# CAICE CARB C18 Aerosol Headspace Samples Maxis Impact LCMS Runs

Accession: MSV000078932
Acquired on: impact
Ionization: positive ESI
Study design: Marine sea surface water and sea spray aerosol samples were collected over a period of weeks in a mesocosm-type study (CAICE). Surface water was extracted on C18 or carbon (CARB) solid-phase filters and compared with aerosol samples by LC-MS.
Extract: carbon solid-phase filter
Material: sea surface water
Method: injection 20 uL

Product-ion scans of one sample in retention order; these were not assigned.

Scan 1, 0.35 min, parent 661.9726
622.0271  1000
540.0055  255
477.9821  168
464.8384  129
248.9534  113
401.0481  107
331.9443  96
507.9639  91
473.0155  89
372.9617  87

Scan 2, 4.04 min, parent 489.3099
133.0867  1000
102.0667  463
177.1129  369
155.1008  249
134.1001  173
221.1366  161
344.0967  161
111.0743  158
124.0784  150
146.1057  150

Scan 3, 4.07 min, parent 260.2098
133.0761  1000
134.0795  172
90.0581  104
123.0722  94
128.1392  94
197.1079  90
200.1402  85
129.0713  81
149.1343  81
119.0790  74

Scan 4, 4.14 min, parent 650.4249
622.0268  1000
623.0287  129
415.9667  103
457.0179  79
147.1110  75
414.0345  72
177.1170  71
539.9977  69
622.1142  69
624.0270  66

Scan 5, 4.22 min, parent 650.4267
622.0310  1000
540.0002  180
623.0260  177
147.1004  107
558.0195  91
103.0742  71
504.2872  69
552.5212  69
478.0017  68
478.0134  68

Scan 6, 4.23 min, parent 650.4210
622.0304  1000
103.0754  141
623.0237  129
540.0055  108
367.2356  74
144.1259  64
444.8531  64
182.9763  62
405.0729  60
453.8482  59

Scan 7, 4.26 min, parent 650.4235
622.0281  1000
623.0304  224
540.0071  169
373.8808  101
478.2291  98
262.9890  81
540.7133  81
104.9920  80
540.9861  80
334.9588  78

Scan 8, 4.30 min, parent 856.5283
219.1755  1000
220.1774  262
622.0303  194
179.1235  62
133.0911  59
623.0333  58
502.9043  54
567.7460  54
625.0270  54
708.4805  53

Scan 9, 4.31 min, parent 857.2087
219.1760  1000
622.0265  187
220.1790  153
623.0291  46
221.1885  31

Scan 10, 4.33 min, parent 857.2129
219.1752  1000
622.0268  201
220.1786  179
221.1796  43
568.8076  28
623.0277  24
395.0463  20

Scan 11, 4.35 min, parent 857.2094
219.1764  1000
622.0267  341
220.1793  182
643.9899  73
538.9435  55
530.8979  53
544.9614  52
729.4177  52
450.8496  51
203.1531  50

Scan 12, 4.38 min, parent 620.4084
540.0059  1000
477.9871  660
558.0160  392
475.9931  279
393.9694  254
455.9874  240
415.9707  220
413.9751  173
541.0063  161
351.9601  155

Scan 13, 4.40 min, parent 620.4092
540.0041  1000
558.0151  313
393.9702  247
477.9891  242
475.9943  235
455.9898  167
415.9722  148
541.0062  132
331.9590  105
413.9761  86

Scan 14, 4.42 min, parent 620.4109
540.0057  1000
558.0130  488
477.9852  358
455.9866  289
475.9929  217
393.9709  205
351.9623  172
413.9751  143
331.9534  130
457.9838  130

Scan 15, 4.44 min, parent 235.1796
233.1914  1000
217.1601  583
161.0969  116
218.1613  107
201.1292  100
159.1222  43
187.1137  42
119.0891  41
109.8808  38
122.1079  36

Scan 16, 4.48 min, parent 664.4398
622.0265  1000
540.0077  236
558.0087  144
280.9874  139
603.3491  139
242.0372  134
623.0321  134
323.8541  129
233.1974  121
544.7476  121

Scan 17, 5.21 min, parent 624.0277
622.0291  1000
540.0068  126
477.9893  56
558.0189  44
624.0325  35
393.9701  31
475.9957  28
455.9885  27
331.9559  24
541.0070  23

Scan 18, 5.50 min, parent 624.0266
622.0294  1000
540.0059  104
477.9881  59
558.0121  38
475.9969  28
624.0330  27
415.9762  26
331.9540  24
413.9790  23

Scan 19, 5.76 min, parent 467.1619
245.0810  1000
246.0839  254
150.0318  130
93.9202  128
52.9039  120
250.0060  108
246.1177  104
149.0275  96
222.9677  96
249.1201  92

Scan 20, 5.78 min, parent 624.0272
622.0298  1000
540.0082  103
477.9889  51
558.0206  40
624.0342  34
475.9939  28
415.9730  26
455.9874  25
393.9708  24
331.9565  21

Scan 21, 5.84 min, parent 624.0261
622.0294  1000
540.0061  112
558.0164  42
477.9877  34
455.9891  34
475.9951  32
624.0298  25
393.9738  23
541.0070  20

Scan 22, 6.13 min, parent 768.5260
376.2613  1000
377.2618  251
386.9782  184
290.9679  168
562.3154  168
496.9779  162
523.8861  140
734.4647  140
628.7515  136
393.2781  133

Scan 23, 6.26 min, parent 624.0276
622.0274  1000
540.0072  136
475.9932  46
558.0194  42
541.0078  40
477.9893  37
455.9908  28
415.9693  27
393.9699  26

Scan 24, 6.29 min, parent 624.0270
622.0278  1000
540.0067  130
393.9739  47
475.9933  41
558.0193  39
477.9902  32
624.0322  32
415.9757  27
478.9910  21
455.9887  20

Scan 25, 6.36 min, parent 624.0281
622.0286  1000
540.0048  150
477.9889  77
558.0186  60
624.0330  44
393.9708  41
475.9943  38
541.0087  31
478.9831  23
413.9760  23

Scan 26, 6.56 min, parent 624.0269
622.0295  1000
540.0088  102
558.0154  50
475.9971  47
331.9562  33
455.9891  32
477.9887  28
289.9462  28
413.9792  27
393.9720  27

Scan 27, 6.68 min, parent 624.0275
622.0295  1000
540.0052  127
477.9896  49
558.0169  49
413.9790  28
475.9931  28
415.9767  27
455.9860  27
541.0116  21

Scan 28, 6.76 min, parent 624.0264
622.0287  1000
540.0032  123
477.9856  74
558.0122  62
475.9954  51
455.9854  32
624.0330  32
541.0084  30
413.9792  30
415.9752  23

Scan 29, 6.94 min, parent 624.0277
622.0286  1000
540.0074  139
477.9895  54
558.0105  51
393.9709  47
455.9876  27
624.0352  25
351.9582  25
413.9776  22
415.9690  21

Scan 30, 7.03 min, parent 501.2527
501.2563  1000
104.9910  162
186.9958  139
420.9790  95
188.0007  85
199.1767  83
254.9860  75
259.9475  75
128.9495  73
344.8537  73
